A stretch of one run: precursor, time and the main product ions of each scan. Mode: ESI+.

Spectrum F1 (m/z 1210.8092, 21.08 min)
{"mass": [155.070,221.120,573.505,675.358,806.480,859.527,913.459,915.939,969.528,970.516,971.519,1025.600,1026.589,1028.614,1081.695,1210.809], "y": [7,2,10,10,4,6,17,1,12,11,1,4,5,7,6,100]}

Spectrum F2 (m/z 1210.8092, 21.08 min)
{"mass": [197.080,259.168,301.254,415.185,544.290,564.227,581.244,599.363,607.394,619.287,631.478,691.343,732.413,747.406,782.599,788.481,803.470,804.476,805.474,839.394,857.414,858.412,859.406,862.608,911.724,913.466,914.482,915.462,916.485,916.597,919.517,969.530,970.552,971.536,972.538,1009.573], "y": [6,9,28,6,63,20,25,13,12,11,11,21,18,36,14,8,26,45,29,11,59,93,7,9,22,100,39,9,11,18,7,24,23,6,9,6]}

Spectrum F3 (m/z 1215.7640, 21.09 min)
{"mass": [147.064,429.087,430.079,444.145,511.300,620.261,1201.102,1215.764], "y": [37,13,26,18,10,2,8,100]}

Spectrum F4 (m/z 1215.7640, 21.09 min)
{"mass": [85.032,137.131,147.066,222.088,297.095,369.120,549.023,617.507,936.581,1161.739,1215.765], "y": [4,9,9,8,6,8,8,7,2,2,100]}

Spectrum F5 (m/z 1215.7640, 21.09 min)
{"mass": [59.049,69.069,148.063,155.110,201.111,219.173,221.089,222.084,352.168,356.074,399.838,474.998,511.285,599.458,603.546,659.270,771.479,935.722,937.567,1130.645,1215.763], "y": [13,27,8,26,6,26,3,14,8,19,14,9,16,23,5,7,4,4,12,9,100]}

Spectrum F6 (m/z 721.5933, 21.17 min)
{"mass": [345.116,355.063,381.202,391.956,395.322,417.086,451.331,466.300,489.052,489.260,497.305,565.517,606.443,609.291,624.469,685.526,706.445,721.593], "y": [10,5,6,1,1,9,2,4,5,2,7,4,2,1,13,3,3,100]}

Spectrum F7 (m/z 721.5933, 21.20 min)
{"mass": [59.059,250.190,271.096,345.116,383.180,417.086,438.328,449.906,479.097,496.406,506.348,558.236,566.526,721.594], "y": [7,2,9,19,9,6,2,1,8,2,4,6,1,100]}

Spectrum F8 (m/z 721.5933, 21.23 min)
{"mass": [100.111,117.089,239.162,312.333,338.303,349.259,370.196,410.308,425.289,479.102,480.100,578.373,634.278,668.447,677.522,705.347,721.595], "y": [7,21,6,4,5,4,9,5,9,1,4,4,6,6,2,4,100]}

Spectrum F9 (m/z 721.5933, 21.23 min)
{"mass": [95.083,167.132,207.030,237.124,271.090,335.219,376.313,469.245,605.472,609.357,678.164,721.594], "y": [7,4,21,4,18,2,9,11,10,6,4,100]}

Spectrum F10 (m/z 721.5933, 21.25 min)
{"mass": [72.089,84.089,115.073,122.102,155.109,157.086,180.152,218.128,245.187,283.098,284.263,328.087,329.087,331.224,335.214,434.242,455.221,468.236,468.380,491.296,491.953,499.403,526.227,581.361,588.379,613.435,687.456,704.525,721.595], "y": [8,2,13,9,7,4,2,11,21,5,3,2,12,2,8,1,5,4,8,5,3,3,4,22,15,4,4,4,100]}

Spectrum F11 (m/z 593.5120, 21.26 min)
{"mass": [85.100,97.101,111.119,124.119,154.128,223.088,233.223,239.232,260.169,265.080,268.299,281.243,319.300,328.333,339.285,355.298,356.072,510.910,548.418,551.327,565.287,577.505,579.479,593.514], "y": [27,33,5,28,7,4,8,9,10,9,6,15,12,19,28,5,2,5,3,8,17,5,7,100]}

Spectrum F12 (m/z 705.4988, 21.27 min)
{"mass": [57.071,59.032,69.032,83.088,85.102,93.067,207.028,211.110,211.142,237.161,251.043,263.111,327.076,327.268,328.080,328.402,332.172,361.179,383.138,384.145,389.177,439.208,453.219,671.421], "y": [100,26,20,7,10,9,7,37,2,5,10,8,55,5,7,4,16,26,39,7,11,19,6,6]}

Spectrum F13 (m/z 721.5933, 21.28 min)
{"mass": [59.049,130.113,178.168,198.116,204.151,283.300,307.211,336.257,345.128,469.817,503.114,549.550,557.444,623.494,675.445,678.482,707.758,721.594], "y": [17,13,1,4,17,9,1,1,3,2,6,7,1,3,2,5,1,100]}

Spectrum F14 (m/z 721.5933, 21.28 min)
{"mass": [59.059,60.046,73.092,84.086,135.061,147.063,147.089,267.075,297.183,417.090,421.227,453.355,456.415,468.241,511.277,535.426,579.361,615.462,660.394,664.830,675.500,693.884,705.716,721.592], "y": [7,20,5,9,6,20,1,6,5,3,1,7,2,5,2,7,8,2,5,4,1,1,1,100]}

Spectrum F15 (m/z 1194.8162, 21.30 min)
{"mass": [205.121,259.163,430.089,471.234,563.227,570.383,619.288,675.351,676.358,729.284,729.759,730.294,731.415,732.121,732.414,785.349,786.346,787.477,789.477,841.410,842.419,843.537,844.040,846.193,897.480,898.489,899.471,899.595,953.537,955.538,1159.971,1181.814,1194.815], "y": [6,2,1,2,5,3,3,4,1,7,1,4,9,1,9,10,3,1,1,9,6,2,3,1,3,2,4,1,3,5,1,1,100]}

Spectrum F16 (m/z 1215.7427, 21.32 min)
{"mass": [189.010,197.077,221.083,295.101,296.113,297.100,302.313,324.179,341.021,443.143,626.440,626.469,705.478,846.092,1148.024,1158.681,1215.741], "y": [7,5,27,12,1,2,3,2,9,4,6,4,4,14,5,3,100]}

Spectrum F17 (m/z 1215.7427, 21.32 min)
{"mass": [83.049,147.064,207.028,208.034,222.082,226.951,263.156,281.049,282.053,326.962,355.069,604.545,808.622,1215.744], "y": [9,13,31,3,34,5,21,10,8,15,11,3,8,100]}

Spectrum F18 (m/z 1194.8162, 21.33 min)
{"mass": [77.039,259.166,446.127,563.231,564.226,581.255,619.286,619.506,675.351,729.288,730.291,731.296,731.419,732.426,749.432,767.339,785.345,786.346,787.483,788.463,823.402,841.410,842.419,843.548,880.468,897.468,898.491,899.474,899.606,953.545,1121.608,1194.814], "y": [3,2,3,9,3,1,4,3,7,9,6,2,10,2,3,6,5,1,3,4,1,13,2,1,1,6,3,1,3,5,1,100]}

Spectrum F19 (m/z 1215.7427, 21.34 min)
{"mass": [221.088,703.613,1009.159,1213.636,1215.743], "y": [3,4,7,4,100]}

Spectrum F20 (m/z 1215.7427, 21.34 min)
{"mass": [147.113,221.080,222.088,295.103,357.063,474.998,623.549,1173.778,1215.748], "y": [7,32,11,12,10,4,6,17,100]}

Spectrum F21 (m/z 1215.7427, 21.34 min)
{"mass": [73.047,101.063,147.063,221.084,223.063,266.996,281.049,347.091,355.067,403.984,619.513,624.053,913.601,1099.877,1215.744], "y": [50,2,23,30,28,7,22,3,1,14,8,4,4,7,100]}

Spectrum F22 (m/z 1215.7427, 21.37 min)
{"mass": [147.067,149.045,221.084,237.083,281.049,296.101,369.114,371.129,407.273,591.476,920.688,978.677,1045.847,1215.742], "y": [4,15,6,11,21,7,4,1,5,3,16,6,4,100]}

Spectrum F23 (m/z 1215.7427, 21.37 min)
{"mass": [148.965,175.149,207.035,221.083,222.084,247.126,281.055,282.067,355.063,369.114,441.193,475.998,615.497,727.471,744.594,905.776,1078.855,1187.029,1215.738], "y": [5,21,34,24,20,8,19,47,12,3,2,13,5,20,16,5,12,5,100]}

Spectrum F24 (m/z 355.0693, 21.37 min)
{"mass": [73.046,73.071,74.045,75.045,129.136,150.137,181.123,185.132,253.078,266.998,268.009,268.995,313.125,314.096,326.183,327.271,341.026,355.070], "y": [84,13,43,13,2,17,17,17,4,100,10,22,24,7,26,43,8,47]}

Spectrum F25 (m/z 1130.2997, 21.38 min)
{"mass": [147.063,218.110,221.079,223.064,226.951,266.997,267.997,281.049,282.274,297.082,299.092,326.968,341.017,345.018,355.071,355.147,355.702,356.068,371.099,424.258,429.088,430.088,430.311,431.083,445.077,445.117,446.128,475.007,503.113,505.996,520.132,563.074,564.073,658.354], "y": [22,29,22,27,6,9,6,28,8,10,7,3,79,3,71,6,8,40,8,2,100,58,4,5,16,12,5,16,13,3,13,9,18,15]}

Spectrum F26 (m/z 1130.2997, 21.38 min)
{"mass": [57.033,73.048,74.045,133.010,147.067,148.063,150.199,207.031,209.024,221.082,223.068,233.913,265.036,267.001,281.050,282.058,283.046,326.337,326.966,341.018,342.017,355.069,355.220,356.067,357.063,358.063,400.979,402.985,409.309,415.036,417.037,429.080,430.112,550.495,576.506,1114.851], "y": [6,100,14,7,19,19,5,17,20,13,6,6,2,27,28,11,19,5,8,51,34,78,4,31,12,24,9,6,4,24,15,16,5,3,14,12]}

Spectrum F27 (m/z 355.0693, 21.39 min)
{"mass": [73.047,74.046,82.073,133.103,133.127,167.145,185.132,253.250,266.999,267.135,267.998,268.134,269.001,271.171,282.164,283.267,295.117,311.141,313.130,315.087,339.079,343.092,355.067], "y": [100,5,22,32,3,28,17,6,74,25,49,5,10,24,2,7,43,10,18,10,21,14,14]}

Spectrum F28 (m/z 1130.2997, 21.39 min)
{"mass": [221.084,237.082,266.997,281.050,284.023,355.070,356.071,371.099,372.100,373.075,373.104,429.093,430.089,430.188,443.143,445.121,446.125,447.117,489.058,503.099,504.105,505.096,519.134,521.132,522.130,532.103,633.507,655.132,679.479,725.638,872.191,876.215,1130.291], "y": [11,40,18,27,6,31,11,100,56,3,15,9,4,2,4,66,49,8,3,5,4,15,19,6,10,4,6,9,6,8,12,4,26]}

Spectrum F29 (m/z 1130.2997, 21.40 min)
{"mass": [73.048,147.068,177.135,191.127,222.079,237.076,281.051,282.052,283.050,326.967,341.019,342.019,343.007,345.012,355.071,356.068,371.099,371.248,371.410,372.104,373.103,381.955,429.089,430.089,431.080,445.119,446.119,477.007,503.099,564.353,753.411,762.892,1022.060,1059.696,1072.529,1095.475], "y": [51,8,4,7,15,4,21,13,11,11,17,33,6,9,100,58,40,5,3,22,16,4,2,55,13,22,4,3,8,4,4,18,6,6,5,4]}

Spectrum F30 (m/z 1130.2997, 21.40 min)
{"mass": [73.046,147.063,148.063,149.041,157.081,191.178,207.030,221.080,223.063,224.065,237.076,251.964,266.998,268.002,268.994,281.050,283.045,283.285,309.219,341.017,342.015,343.015,355.068,356.069,357.063,402.978,462.943,519.363,539.424,848.662,850.708,1030.801], "y": [66,32,23,16,19,14,13,20,12,26,10,22,61,20,5,44,18,26,14,89,21,9,100,9,20,9,11,22,8,8,9,17]}

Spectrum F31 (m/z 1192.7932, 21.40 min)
{"mass": [147.063,259.166,374.091,563.239,583.101,587.460,619.288,676.349,729.281,731.284,731.422,785.356,786.354,805.155,842.422,898.000,898.477,955.544,1057.675,1064.650,1101.699,1119.719,1179.772,1192.788], "y": [43,64,61,28,7,12,27,22,41,16,15,27,10,39,24,10,100,26,8,19,13,19,8,67]}

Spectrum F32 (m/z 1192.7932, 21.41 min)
{"mass": [73.045,81.067,121.065,123.118,149.060,203.104,205.121,219.172,220.175,252.079,259.168,259.269,260.170,283.060,320.267,367.154,402.987,415.173,527.297,563.228,564.230,619.287,620.294,675.348,681.429,729.285,731.411,732.417,768.335,787.483,788.482,821.456,844.548,880.480,899.596,900.603], "y": [9,4,9,5,9,17,11,53,6,5,100,5,45,7,8,5,9,16,7,97,16,26,16,41,9,7,38,16,8,14,20,12,13,8,18,10]}

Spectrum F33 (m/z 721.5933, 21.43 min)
{"mass": [130.991,194.127,197.076,341.156,351.210,367.263,429.086,466.366,493.341,494.198,560.424,589.922,623.383,703.540,705.542,721.592], "y": [8,10,10,10,7,2,4,4,2,5,6,1,2,3,2,100]}

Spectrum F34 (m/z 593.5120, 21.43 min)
{"mass": [57.068,109.099,111.085,133.104,138.099,139.108,149.130,155.110,221.228,239.242,240.238,254.217,259.236,267.145,281.247,281.988,285.067,313.665,324.260,355.072,491.420,496.364,543.392,577.441,577.505,593.508], "y": [19,18,1,5,29,11,3,19,12,10,5,16,9,7,8,6,13,8,20,3,11,3,10,9,10,100]}

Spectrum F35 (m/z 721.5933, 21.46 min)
{"mass": [115.079,137.130,271.097,281.189,415.326,453.289,491.298,526.546,595.404,623.385,677.461,721.594], "y": [3,2,5,5,3,11,4,2,1,2,3,100]}

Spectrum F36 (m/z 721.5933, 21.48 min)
{"mass": [85.100,93.068,161.099,180.180,237.076,311.294,316.280,341.014,508.358,512.567,594.836,721.592], "y": [8,9,2,2,2,6,3,6,2,2,1,100]}

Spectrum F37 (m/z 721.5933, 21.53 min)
{"mass": [101.057,283.201,423.283,438.122,503.151,509.388,607.387,621.396,704.692,721.593], "y": [3,3,2,1,3,1,3,1,2,100]}

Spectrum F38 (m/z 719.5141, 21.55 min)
{"mass": [100.111,131.072,282.105,454.223,530.821,565.435,579.357,593.379,624.418,624.635,702.341,719.515], "y": [11,24,33,20,4,24,19,12,6,14,11,100]}

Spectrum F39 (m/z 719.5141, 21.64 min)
{"mass": [64.977,71.084,85.099,177.110,277.179,316.250,395.225,453.222,533.354,545.775,555.423,563.469,576.412,579.352,580.356,595.209,653.793,675.996,719.513], "y": [7,30,8,3,26,2,12,16,4,2,5,3,11,5,10,2,4,5,100]}

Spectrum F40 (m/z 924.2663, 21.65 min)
{"mass": [73.064,221.084,223.063,223.077,224.064,281.049,282.052,297.078,299.084,354.146,355.069,356.068,358.068,371.100,372.103,373.099,429.089,430.086,431.082,437.281,445.118,446.125,447.115,448.102,503.107,504.110,505.104,520.133,578.126,579.128,641.492,651.135,851.093,889.225,892.230,924.268], "y": [3,5,14,14,8,20,6,6,4,4,39,25,3,100,26,29,52,31,5,3,43,13,16,5,14,4,5,4,3,5,3,3,4,6,5,9]}

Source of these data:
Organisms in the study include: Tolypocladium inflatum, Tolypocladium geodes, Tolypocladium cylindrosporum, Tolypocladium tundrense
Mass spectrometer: 6545 Q-TOF LC/MS
Preparation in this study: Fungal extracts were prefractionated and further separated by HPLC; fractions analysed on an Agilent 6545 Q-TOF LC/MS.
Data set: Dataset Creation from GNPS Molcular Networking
